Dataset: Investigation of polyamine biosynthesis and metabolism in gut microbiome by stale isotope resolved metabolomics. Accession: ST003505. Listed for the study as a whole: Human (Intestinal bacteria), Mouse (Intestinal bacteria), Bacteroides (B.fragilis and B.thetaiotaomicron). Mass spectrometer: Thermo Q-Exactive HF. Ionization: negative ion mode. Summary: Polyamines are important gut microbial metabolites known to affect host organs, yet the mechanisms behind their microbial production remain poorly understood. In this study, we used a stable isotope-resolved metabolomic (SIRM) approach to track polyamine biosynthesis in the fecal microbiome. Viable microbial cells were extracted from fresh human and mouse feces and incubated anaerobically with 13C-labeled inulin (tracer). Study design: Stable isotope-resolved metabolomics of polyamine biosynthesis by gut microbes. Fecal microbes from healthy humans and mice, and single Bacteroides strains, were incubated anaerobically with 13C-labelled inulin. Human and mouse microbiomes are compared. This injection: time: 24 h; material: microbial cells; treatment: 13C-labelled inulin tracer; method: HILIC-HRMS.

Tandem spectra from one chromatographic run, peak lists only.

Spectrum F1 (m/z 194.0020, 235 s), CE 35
dominant (> 30 %)	68.9935
intermediate (10–30 %)	163.4284, 148.5608, 130.9900, 100.7162, 79.9617, 61.4137, 60.7625, 58.5266, 54.4488

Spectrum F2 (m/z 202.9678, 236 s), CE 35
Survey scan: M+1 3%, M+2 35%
dominant (> 30 %)	197.8916, 110.1021, 75.9197, 54.0341

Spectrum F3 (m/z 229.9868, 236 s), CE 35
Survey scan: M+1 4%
dominant (> 30 %)	185.1631, 116.0697, 61.9863
intermediate (10–30 %)	186.1664, 95.9143, 79.9551
minor (≤ 10 %)	205.0145, 130.0851, 89.9057, 89.8668

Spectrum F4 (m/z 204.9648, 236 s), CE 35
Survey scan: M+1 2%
dominant (> 30 %)	79.9550
intermediate (10–30 %)	116.0487, 91.0401, 68.9763

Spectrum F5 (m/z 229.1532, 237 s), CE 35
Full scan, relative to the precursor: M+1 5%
dominant (> 30 %)	229.1533, 185.1633, 116.0692, 61.9863
minor (≤ 10 %)	186.1668, 168.1372, 150.0536, 143.9514, 130.0849, 79.9549

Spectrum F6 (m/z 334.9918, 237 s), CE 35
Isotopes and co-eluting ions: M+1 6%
dominant (> 30 %)	166.9912, 68.9936

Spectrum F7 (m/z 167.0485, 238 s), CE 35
dominant (> 30 %)	68.9936

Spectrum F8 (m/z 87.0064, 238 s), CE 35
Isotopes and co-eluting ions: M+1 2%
dominant (> 30 %)	87.0065
minor (≤ 10 %)	60.9200, 59.0117

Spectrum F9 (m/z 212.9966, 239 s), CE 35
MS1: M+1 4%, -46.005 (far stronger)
dominant (> 30 %)	166.9910, 95.9146, 68.9936
intermediate (10–30 %)	80.9629
minor (≤ 10 %)	194.1338, 134.0047, 101.1212, 77.0691

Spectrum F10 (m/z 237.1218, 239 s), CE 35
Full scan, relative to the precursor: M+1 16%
dominant (> 30 %)	237.1220
intermediate (10–30 %)	193.1322, 96.9578
minor (≤ 10 %)	194.1344, 191.1163, 166.0520, 150.1263, 137.0696, 94.0635

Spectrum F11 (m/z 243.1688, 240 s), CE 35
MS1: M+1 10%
dominant (> 30 %)	243.1690, 199.1793, 130.0849
minor (≤ 10 %)	200.1828, 182.1526, 131.0883, 129.1008, 82.0638

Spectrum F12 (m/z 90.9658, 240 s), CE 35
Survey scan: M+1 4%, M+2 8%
dominant (> 30 %)	90.9659
intermediate (10–30 %)	63.9426, 58.9941
minor (≤ 10 %)	88.9502, 74.9886, 64.9504, 56.9784

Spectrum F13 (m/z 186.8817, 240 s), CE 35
dominant (> 30 %)	143.1165, 122.9378, 95.9144
intermediate (10–30 %)	58.9941
minor (≤ 10 %)	130.0849, 126.0900, 116.0693, 96.9136, 88.0381, 74.0226

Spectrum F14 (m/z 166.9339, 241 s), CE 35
dominant (> 30 %)	68.9936

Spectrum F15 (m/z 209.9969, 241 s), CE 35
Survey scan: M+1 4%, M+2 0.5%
dominant (> 30 %)	166.9914, 68.9936
intermediate (10–30 %)	183.2751, 173.2635, 158.5600, 140.3444, 104.7972, 96.1683, 77.3558, 74.8689

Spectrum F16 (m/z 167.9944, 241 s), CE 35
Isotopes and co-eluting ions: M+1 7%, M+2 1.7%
dominant (> 30 %)	68.9936
minor (≤ 10 %)	69.9969

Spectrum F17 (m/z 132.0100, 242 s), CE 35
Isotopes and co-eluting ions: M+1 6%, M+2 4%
dominant (> 30 %)	132.0101
intermediate (10–30 %)	99.0066, 85.0636
minor (≤ 10 %)	115.9184, 88.0202, 87.0063, 86.0667, 72.9908, 71.0115, 63.9427

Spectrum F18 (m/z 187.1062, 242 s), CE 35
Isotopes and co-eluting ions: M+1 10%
dominant (> 30 %)	187.1063, 143.1165
intermediate (10–30 %)	130.0850, 126.0899, 116.0693, 95.9144, 88.0381, 74.0225
minor (≤ 10 %)	144.1204, 122.9379

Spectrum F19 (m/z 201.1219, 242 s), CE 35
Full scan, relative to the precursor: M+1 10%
dominant (> 30 %)	201.1220, 157.1321, 88.0381
intermediate (10–30 %)	130.0850
minor (≤ 10 %)	158.1352, 140.1056, 129.1010, 87.0542

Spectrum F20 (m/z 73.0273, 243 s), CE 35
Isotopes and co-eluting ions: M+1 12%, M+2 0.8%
dominant (> 30 %)	73.0273
minor (≤ 10 %)	57.9736

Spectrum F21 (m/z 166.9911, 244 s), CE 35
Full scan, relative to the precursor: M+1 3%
dominant (> 30 %)	68.9936
minor (≤ 10 %)	166.9913

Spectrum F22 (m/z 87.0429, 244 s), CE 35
dominant (> 30 %)	87.0428
minor (≤ 10 %)	59.0116

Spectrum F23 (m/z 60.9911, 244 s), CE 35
dominant (> 30 %)	60.9911
minor (≤ 10 %)	61.0185

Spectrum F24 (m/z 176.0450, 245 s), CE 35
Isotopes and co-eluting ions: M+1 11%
dominant (> 30 %)	176.0452, 132.0553, 88.0381, 60.0345
intermediate (10–30 %)	115.0012, 114.0172, 61.0185
minor (≤ 10 %)	158.0345, 114.0447, 86.0046

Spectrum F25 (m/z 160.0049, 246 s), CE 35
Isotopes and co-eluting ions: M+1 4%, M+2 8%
dominant (> 30 %)	116.0151, 70.0277
intermediate (10–30 %)	160.0048
minor (≤ 10 %)	117.0185, 115.0474, 74.0225, 72.9732

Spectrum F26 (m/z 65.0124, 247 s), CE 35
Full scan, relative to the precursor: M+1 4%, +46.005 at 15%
dominant (> 30 %)	65.0124
minor (≤ 10 %)	64.9504, 64.0046

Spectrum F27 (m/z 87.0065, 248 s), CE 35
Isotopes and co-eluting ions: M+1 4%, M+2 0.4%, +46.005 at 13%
dominant (> 30 %)	87.0065
minor (≤ 10 %)	59.0119, 54.0375

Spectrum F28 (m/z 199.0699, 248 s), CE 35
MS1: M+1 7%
dominant (> 30 %)	199.0700, 155.0801
intermediate (10–30 %)	127.0490, 99.0540, 88.0381, 82.0276
minor (≤ 10 %)	156.0843, 127.0852, 126.0409, 84.0432

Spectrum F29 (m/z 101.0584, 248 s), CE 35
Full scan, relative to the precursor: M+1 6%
dominant (> 30 %)	101.0585
minor (≤ 10 %)	73.0094, 72.0072, 60.9910, 57.0325, 56.9938

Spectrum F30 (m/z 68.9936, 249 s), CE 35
dominant (> 30 %)	68.9936
minor (≤ 10 %)	50.0016

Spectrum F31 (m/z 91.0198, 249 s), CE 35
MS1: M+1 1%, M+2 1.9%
dominant (> 30 %)	74.9886
intermediate (10–30 %)	91.0198
minor (≤ 10 %)	75.9882, 75.9600, 59.9652

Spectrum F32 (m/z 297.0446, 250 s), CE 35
dominant (> 30 %)	297.0444, 281.0131, 264.9821, 149.0071
minor (≤ 10 %)	282.9917, 282.0135, 265.9825, 223.0261, 150.0066, 92.9987

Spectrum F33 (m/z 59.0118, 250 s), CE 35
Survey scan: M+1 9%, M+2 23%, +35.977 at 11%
dominant (> 30 %)	59.0118
minor (≤ 10 %)	57.9737

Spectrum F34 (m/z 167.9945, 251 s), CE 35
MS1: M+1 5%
dominant (> 30 %)	68.9936
minor (≤ 10 %)	69.9969

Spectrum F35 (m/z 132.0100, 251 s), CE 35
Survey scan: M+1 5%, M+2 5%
dominant (> 30 %)	132.0101, 88.0381
intermediate (10–30 %)	115.9184, 87.0062, 71.0115
minor (≤ 10 %)	115.0010, 93.0415, 63.9603, 63.9426, 60.0344

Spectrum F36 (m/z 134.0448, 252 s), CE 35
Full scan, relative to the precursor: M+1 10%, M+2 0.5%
dominant (> 30 %)	134.0448
intermediate (10–30 %)	107.0340
minor (≤ 10 %)	108.0373, 92.0228, 91.0482

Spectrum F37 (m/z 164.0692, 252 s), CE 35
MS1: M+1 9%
dominant (> 30 %)	164.0692, 149.0071, 147.0427
intermediate (10–30 %)	72.0069
minor (≤ 10 %)	148.0461, 74.9884

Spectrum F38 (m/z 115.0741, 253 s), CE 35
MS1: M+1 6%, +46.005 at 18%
dominant (> 30 %)	115.0741
intermediate (10–30 %)	83.0116, 71.0117
minor (≤ 10 %)	99.9236, 98.0224, 84.0149, 74.0226, 72.0431, 70.0277, 59.0116

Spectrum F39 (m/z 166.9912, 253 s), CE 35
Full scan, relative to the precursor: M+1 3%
dominant (> 30 %)	68.9936
minor (≤ 10 %)	166.9910

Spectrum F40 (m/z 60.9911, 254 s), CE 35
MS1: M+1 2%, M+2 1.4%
dominant (> 30 %)	60.9911
minor (≤ 10 %)	61.0185, 59.9833

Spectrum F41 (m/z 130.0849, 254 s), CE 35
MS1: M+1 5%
dominant (> 30 %)	130.0849
minor (≤ 10 %)	126.9364

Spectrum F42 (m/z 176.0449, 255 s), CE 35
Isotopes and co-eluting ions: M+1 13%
dominant (> 30 %)	88.0381, 60.0345
intermediate (10–30 %)	176.0448, 132.0552, 115.0013, 114.0173, 61.0185
minor (≤ 10 %)	158.0347, 114.0445, 91.0481

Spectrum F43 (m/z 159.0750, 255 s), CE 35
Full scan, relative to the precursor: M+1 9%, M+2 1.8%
dominant (> 30 %)	159.0750, 115.0853, 88.0381
intermediate (10–30 %)	87.0540
minor (≤ 10 %)	116.0884, 116.0151, 98.0589, 74.0226, 72.0432, 70.0277

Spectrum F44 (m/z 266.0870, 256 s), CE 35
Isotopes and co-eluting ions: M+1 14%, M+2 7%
dominant (> 30 %)	134.0448
minor (≤ 10 %)	266.0871, 135.0489

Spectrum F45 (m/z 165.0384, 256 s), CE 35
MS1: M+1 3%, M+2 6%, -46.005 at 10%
dominant (> 30 %)	149.0071, 147.0427
intermediate (10–30 %)	165.0384, 150.0067, 148.0460, 72.0069
minor (≤ 10 %)	92.9990, 91.0482, 79.9550, 74.9885

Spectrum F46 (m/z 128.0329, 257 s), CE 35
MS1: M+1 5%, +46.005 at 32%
dominant (> 30 %)	128.0329
minor (≤ 10 %)	85.0270, 83.9889, 82.0276, 51.0767

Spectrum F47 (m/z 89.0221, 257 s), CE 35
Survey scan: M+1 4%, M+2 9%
dominant (> 30 %)	89.0221
minor (≤ 10 %)	87.0063, 71.0116, 61.0868

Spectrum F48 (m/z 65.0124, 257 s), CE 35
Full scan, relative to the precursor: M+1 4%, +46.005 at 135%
dominant (> 30 %)	65.0124
minor (≤ 10 %)	64.0046, 63.9905

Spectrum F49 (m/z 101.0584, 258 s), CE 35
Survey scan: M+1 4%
dominant (> 30 %)	101.0585
intermediate (10–30 %)	56.9938
minor (≤ 10 %)	60.9910, 57.0324

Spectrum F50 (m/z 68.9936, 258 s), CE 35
dominant (> 30 %)	68.9936
minor (≤ 10 %)	50.0016

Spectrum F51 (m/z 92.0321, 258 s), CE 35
dominant (> 30 %)	92.0322, 74.9886
intermediate (10–30 %)	75.9600
minor (≤ 10 %)	90.0166, 76.9854, 75.9881, 74.0217, 73.0094, 65.0125, 59.9652

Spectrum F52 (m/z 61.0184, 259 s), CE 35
dominant (> 30 %)	60.9910
minor (≤ 10 %)	61.0186

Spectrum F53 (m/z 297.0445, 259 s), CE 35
dominant (> 30 %)	297.0445, 281.0135, 264.9820, 149.0070
minor (≤ 10 %)	282.9927, 282.0153, 265.9820, 223.0260, 150.0069, 92.9988

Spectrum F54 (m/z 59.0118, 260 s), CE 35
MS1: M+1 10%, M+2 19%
dominant (> 30 %)	59.0118
minor (≤ 10 %)	57.9737

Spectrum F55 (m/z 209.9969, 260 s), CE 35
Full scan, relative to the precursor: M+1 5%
dominant (> 30 %)	166.9916, 68.9937
intermediate (10–30 %)	166.0520, 136.0103, 53.9472

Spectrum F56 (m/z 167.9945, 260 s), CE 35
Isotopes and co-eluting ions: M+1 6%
dominant (> 30 %)	68.9936
minor (≤ 10 %)	69.9969

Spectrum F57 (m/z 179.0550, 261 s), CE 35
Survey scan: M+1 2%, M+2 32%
dominant (> 30 %)	179.0548, 91.0482, 90.0448, 60.0345
intermediate (10–30 %)	161.0437, 135.0654, 134.0620, 118.0113, 117.0273, 61.0185

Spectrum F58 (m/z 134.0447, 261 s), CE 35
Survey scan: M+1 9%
dominant (> 30 %)	134.0448
intermediate (10–30 %)	107.0340
minor (≤ 10 %)	92.0229, 91.0480

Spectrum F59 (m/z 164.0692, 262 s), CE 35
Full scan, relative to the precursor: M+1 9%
dominant (> 30 %)	164.0692, 149.0071, 147.0427, 72.0069
minor (≤ 10 %)	148.0463, 121.0269, 120.1021, 91.0479, 77.0045, 74.9885

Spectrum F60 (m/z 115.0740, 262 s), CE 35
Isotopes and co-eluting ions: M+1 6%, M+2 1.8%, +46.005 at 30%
dominant (> 30 %)	115.0740
intermediate (10–30 %)	83.0116, 71.0116
minor (≤ 10 %)	98.0220, 84.0151, 74.0224, 73.9810, 72.0432, 71.0481, 59.0120

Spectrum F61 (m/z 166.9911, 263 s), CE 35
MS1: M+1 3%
dominant (> 30 %)	68.9936
minor (≤ 10 %)	166.9912

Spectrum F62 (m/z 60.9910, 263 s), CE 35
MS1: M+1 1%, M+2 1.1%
dominant (> 30 %)	60.9911
intermediate (10–30 %)	61.0185
minor (≤ 10 %)	60.0152

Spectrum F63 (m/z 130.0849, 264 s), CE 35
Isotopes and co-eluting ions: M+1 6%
dominant (> 30 %)	130.0849
minor (≤ 10 %)	88.0382

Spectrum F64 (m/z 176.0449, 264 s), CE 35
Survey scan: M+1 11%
dominant (> 30 %)	132.0552, 88.0381, 60.0345
intermediate (10–30 %)	176.0449, 115.0013, 114.0173, 61.0185
minor (≤ 10 %)	158.0343, 114.0448, 71.0117

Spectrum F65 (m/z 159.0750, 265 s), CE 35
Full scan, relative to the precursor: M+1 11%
dominant (> 30 %)	159.0750, 115.0853, 88.0381
intermediate (10–30 %)	118.0487, 87.0541
minor (≤ 10 %)	116.0887, 116.0481, 98.0589, 72.0434, 58.0278

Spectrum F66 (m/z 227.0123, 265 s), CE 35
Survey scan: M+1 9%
dominant (> 30 %)	166.9912, 68.9936, 59.0118
minor (≤ 10 %)	139.1107, 60.0150

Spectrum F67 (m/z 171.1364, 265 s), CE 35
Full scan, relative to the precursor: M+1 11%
dominant (> 30 %)	171.1365
intermediate (10–30 %)	78.9568
minor (≤ 10 %)	155.0694, 128.0327, 128.0153, 127.0740, 102.9656, 100.0203, 96.9671, 96.9577

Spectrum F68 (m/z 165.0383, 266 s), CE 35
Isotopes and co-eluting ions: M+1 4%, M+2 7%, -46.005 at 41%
dominant (> 30 %)	149.0071, 147.0427, 72.0069
intermediate (10–30 %)	165.0385, 150.0066, 148.0460, 79.9551
minor (≤ 10 %)	92.9992, 91.0480, 74.9884

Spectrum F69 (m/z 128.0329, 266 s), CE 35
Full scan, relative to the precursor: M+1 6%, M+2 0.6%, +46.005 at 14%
dominant (> 30 %)	128.0329
minor (≤ 10 %)	84.0431, 82.0276

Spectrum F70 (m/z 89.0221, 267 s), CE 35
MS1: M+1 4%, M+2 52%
dominant (> 30 %)	89.0221
minor (≤ 10 %)	87.0063, 71.0115

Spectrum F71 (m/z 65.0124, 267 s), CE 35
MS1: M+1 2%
dominant (> 30 %)	65.0124
minor (≤ 10 %)	64.0047, 63.9905

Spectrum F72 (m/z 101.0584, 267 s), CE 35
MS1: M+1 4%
dominant (> 30 %)	101.0585
intermediate (10–30 %)	56.9938
minor (≤ 10 %)	60.9911

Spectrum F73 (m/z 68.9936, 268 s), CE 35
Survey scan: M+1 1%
dominant (> 30 %)	68.9936
minor (≤ 10 %)	54.9895, 50.0017

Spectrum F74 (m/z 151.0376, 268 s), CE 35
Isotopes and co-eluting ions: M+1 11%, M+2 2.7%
dominant (> 30 %)	151.0376, 107.0479
intermediate (10–30 %)	106.0672, 105.0638
minor (≤ 10 %)	133.0495, 132.0463, 123.0426, 108.0512, 93.0321, 74.0047

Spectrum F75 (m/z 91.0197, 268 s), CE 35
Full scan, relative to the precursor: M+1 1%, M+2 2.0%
dominant (> 30 %)	91.0198, 74.9886
minor (≤ 10 %)	75.9882, 75.9600, 59.9653

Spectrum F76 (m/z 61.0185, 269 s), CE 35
dominant (> 30 %)	60.9911
intermediate (10–30 %)	61.0185
minor (≤ 10 %)	60.0151

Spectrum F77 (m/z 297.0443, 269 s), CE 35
dominant (> 30 %)	297.0445, 281.0135, 264.9820, 149.0071
intermediate (10–30 %)	265.9834
minor (≤ 10 %)	282.9917, 282.0138, 223.0262, 150.0066, 146.0430

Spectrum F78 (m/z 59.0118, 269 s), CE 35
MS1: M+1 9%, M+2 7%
dominant (> 30 %)	59.0118

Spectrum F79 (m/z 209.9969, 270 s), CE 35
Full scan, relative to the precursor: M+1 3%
dominant (> 30 %)	166.9913, 166.0511, 68.9937
intermediate (10–30 %)	199.1234, 121.0267, 88.9575, 69.9505

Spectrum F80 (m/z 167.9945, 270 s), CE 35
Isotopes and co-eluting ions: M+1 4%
dominant (> 30 %)	68.9936
minor (≤ 10 %)	69.9969

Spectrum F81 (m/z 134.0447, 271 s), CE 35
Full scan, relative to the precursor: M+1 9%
dominant (> 30 %)	134.0448
intermediate (10–30 %)	107.0340
minor (≤ 10 %)	92.0230, 91.0480

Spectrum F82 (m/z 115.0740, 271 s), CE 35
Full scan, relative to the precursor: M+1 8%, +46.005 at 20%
dominant (> 30 %)	115.0740
intermediate (10–30 %)	83.0116, 71.0116
minor (≤ 10 %)	84.0146, 74.0224, 73.9808, 72.0432, 59.0117, 53.8920, 51.9946

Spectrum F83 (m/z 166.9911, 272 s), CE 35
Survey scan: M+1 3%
dominant (> 30 %)	68.9936
minor (≤ 10 %)	166.9912

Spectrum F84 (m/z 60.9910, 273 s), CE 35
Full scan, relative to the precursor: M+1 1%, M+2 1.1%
dominant (> 30 %)	60.9911
intermediate (10–30 %)	61.0185

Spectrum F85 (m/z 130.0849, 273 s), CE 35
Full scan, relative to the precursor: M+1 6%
dominant (> 30 %)	130.0849
minor (≤ 10 %)	100.0017, 87.9732, 79.0199, 72.0068

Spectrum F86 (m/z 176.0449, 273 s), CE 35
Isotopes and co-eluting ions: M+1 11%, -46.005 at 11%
dominant (> 30 %)	132.0552, 88.0381, 60.0345
intermediate (10–30 %)	176.0448, 115.0012, 114.0173, 61.0185
minor (≤ 10 %)	158.0345, 114.0447, 71.0115

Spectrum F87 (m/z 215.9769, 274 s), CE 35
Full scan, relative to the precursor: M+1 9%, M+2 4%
dominant (> 30 %)	171.9871, 102.9658
intermediate (10–30 %)	215.9753, 139.0487
minor (≤ 10 %)	171.0754, 137.9994, 96.0069, 88.0382, 87.9425, 56.9785

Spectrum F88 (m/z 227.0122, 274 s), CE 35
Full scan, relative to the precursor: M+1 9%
dominant (> 30 %)	166.9913, 68.9936, 59.0119
minor (≤ 10 %)	213.1220, 126.0170, 115.9182, 98.0223, 82.0274, 60.0151

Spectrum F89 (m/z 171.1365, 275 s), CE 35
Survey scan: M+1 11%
dominant (> 30 %)	171.1365
intermediate (10–30 %)	78.9568
minor (≤ 10 %)	155.0694, 154.0663, 128.0328, 128.0149, 127.0742, 102.9658, 96.9672, 96.9576

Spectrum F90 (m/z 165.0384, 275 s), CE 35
dominant (> 30 %)	149.0071, 147.0427, 72.0069
intermediate (10–30 %)	148.0459
minor (≤ 10 %)	165.0386, 150.0066, 149.0487, 91.0530, 79.9550

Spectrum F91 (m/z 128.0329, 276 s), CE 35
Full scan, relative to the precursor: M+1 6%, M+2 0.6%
dominant (> 30 %)	128.0329
minor (≤ 10 %)	82.0275, 62.9545

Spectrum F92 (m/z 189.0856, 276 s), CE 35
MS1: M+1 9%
dominant (> 30 %)	145.0594, 128.0330, 102.0537, 88.0381
intermediate (10–30 %)	172.0499, 146.0716, 102.0810, 101.0697, 61.0185
minor (≤ 10 %)	120.0430

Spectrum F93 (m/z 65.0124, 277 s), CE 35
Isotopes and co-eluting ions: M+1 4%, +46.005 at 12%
dominant (> 30 %)	65.0124
minor (≤ 10 %)	64.0046, 63.9905

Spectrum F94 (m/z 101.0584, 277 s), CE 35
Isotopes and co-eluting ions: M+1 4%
dominant (> 30 %)	101.0585
intermediate (10–30 %)	56.9938
minor (≤ 10 %)	72.0069, 60.9911

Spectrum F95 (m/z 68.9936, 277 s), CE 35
dominant (> 30 %)	68.9936
minor (≤ 10 %)	68.0123

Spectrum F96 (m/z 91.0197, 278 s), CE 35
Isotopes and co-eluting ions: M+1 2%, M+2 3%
dominant (> 30 %)	74.9886
intermediate (10–30 %)	91.0199
minor (≤ 10 %)	75.9879, 75.9599, 59.9652

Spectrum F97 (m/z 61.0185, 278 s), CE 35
dominant (> 30 %)	60.9911
minor (≤ 10 %)	61.0185

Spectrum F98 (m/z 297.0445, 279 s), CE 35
dominant (> 30 %)	297.0446, 264.9823, 149.0071
intermediate (10–30 %)	281.0133
minor (≤ 10 %)	282.9926, 265.9815, 150.0393, 150.0067, 146.0437, 128.0328

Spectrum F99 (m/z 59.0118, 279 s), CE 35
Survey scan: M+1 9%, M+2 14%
dominant (> 30 %)	59.0118

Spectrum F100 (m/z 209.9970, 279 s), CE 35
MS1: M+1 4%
dominant (> 30 %)	166.9912, 166.0519, 68.9935
intermediate (10–30 %)	182.1718, 59.9431

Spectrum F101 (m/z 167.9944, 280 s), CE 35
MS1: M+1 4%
dominant (> 30 %)	68.9936
minor (≤ 10 %)	69.9969

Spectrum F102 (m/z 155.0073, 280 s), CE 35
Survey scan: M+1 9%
dominant (> 30 %)	111.0176
minor (≤ 10 %)	112.0210, 80.9630

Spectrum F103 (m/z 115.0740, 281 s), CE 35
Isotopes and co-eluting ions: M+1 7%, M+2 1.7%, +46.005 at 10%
dominant (> 30 %)	115.0741
intermediate (10–30 %)	83.0115, 71.0117
minor (≤ 10 %)	74.0226, 73.9810, 72.0433, 59.0118

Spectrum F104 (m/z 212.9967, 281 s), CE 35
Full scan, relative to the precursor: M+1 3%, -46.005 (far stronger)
dominant (> 30 %)	166.9907, 68.9936, 64.9681
intermediate (10–30 %)	149.1139, 148.1108, 146.0950, 140.9989, 130.0851, 63.9602, 61.9862

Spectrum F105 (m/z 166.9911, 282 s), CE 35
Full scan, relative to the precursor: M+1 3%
dominant (> 30 %)	68.9936
minor (≤ 10 %)	166.9910

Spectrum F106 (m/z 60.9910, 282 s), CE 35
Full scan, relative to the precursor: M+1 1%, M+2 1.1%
dominant (> 30 %)	60.9911
minor (≤ 10 %)	61.0185

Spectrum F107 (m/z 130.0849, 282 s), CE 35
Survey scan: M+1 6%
dominant (> 30 %)	130.0849
minor (≤ 10 %)	115.9573, 100.0017

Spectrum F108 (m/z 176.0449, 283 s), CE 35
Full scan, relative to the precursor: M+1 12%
dominant (> 30 %)	88.0381, 60.0345
intermediate (10–30 %)	176.0448, 132.0553, 115.0013, 114.0173, 61.0185
minor (≤ 10 %)	158.0345, 98.0224, 71.0117

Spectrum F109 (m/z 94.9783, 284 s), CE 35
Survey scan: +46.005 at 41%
dominant (> 30 %)	94.9783, 76.9678
minor (≤ 10 %)	79.9551, 77.9674, 75.9881

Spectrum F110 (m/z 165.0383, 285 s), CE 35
dominant (> 30 %)	147.0426, 72.0069
intermediate (10–30 %)	149.0071, 148.0460
minor (≤ 10 %)	165.0387, 150.0073, 149.0479, 91.0528, 79.9549

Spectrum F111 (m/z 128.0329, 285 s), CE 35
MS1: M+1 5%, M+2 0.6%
dominant (> 30 %)	128.0329
minor (≤ 10 %)	94.0630, 84.0431, 82.0275

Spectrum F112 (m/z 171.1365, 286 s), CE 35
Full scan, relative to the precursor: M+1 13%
dominant (> 30 %)	171.1365
intermediate (10–30 %)	78.9568
minor (≤ 10 %)	155.0695, 154.0658, 128.0328, 127.0741, 102.9656, 96.9670, 96.9579, 82.0275

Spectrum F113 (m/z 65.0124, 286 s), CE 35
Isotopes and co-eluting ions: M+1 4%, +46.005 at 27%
dominant (> 30 %)	65.0124
minor (≤ 10 %)	64.0046, 63.9905

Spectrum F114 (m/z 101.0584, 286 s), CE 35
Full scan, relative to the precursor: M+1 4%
dominant (> 30 %)	101.0585
intermediate (10–30 %)	56.9938
minor (≤ 10 %)	73.0270, 60.9911

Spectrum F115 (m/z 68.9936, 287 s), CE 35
dominant (> 30 %)	68.9936
minor (≤ 10 %)	50.0017

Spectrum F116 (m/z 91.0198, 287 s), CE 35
dominant (> 30 %)	91.0198, 74.9886
intermediate (10–30 %)	75.9600
minor (≤ 10 %)	75.9881, 59.9652

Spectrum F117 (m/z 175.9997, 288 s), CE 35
dominant (> 30 %)	88.0381, 60.0345
intermediate (10–30 %)	132.0552, 115.0013, 114.0174, 98.0224, 61.0185
minor (≤ 10 %)	158.0343, 114.0446, 71.0116

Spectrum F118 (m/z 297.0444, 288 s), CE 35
dominant (> 30 %)	297.0445, 264.9821, 149.0071
intermediate (10–30 %)	282.9926, 281.0135, 265.9820
minor (≤ 10 %)	282.0131, 223.0253, 150.0065, 74.9884
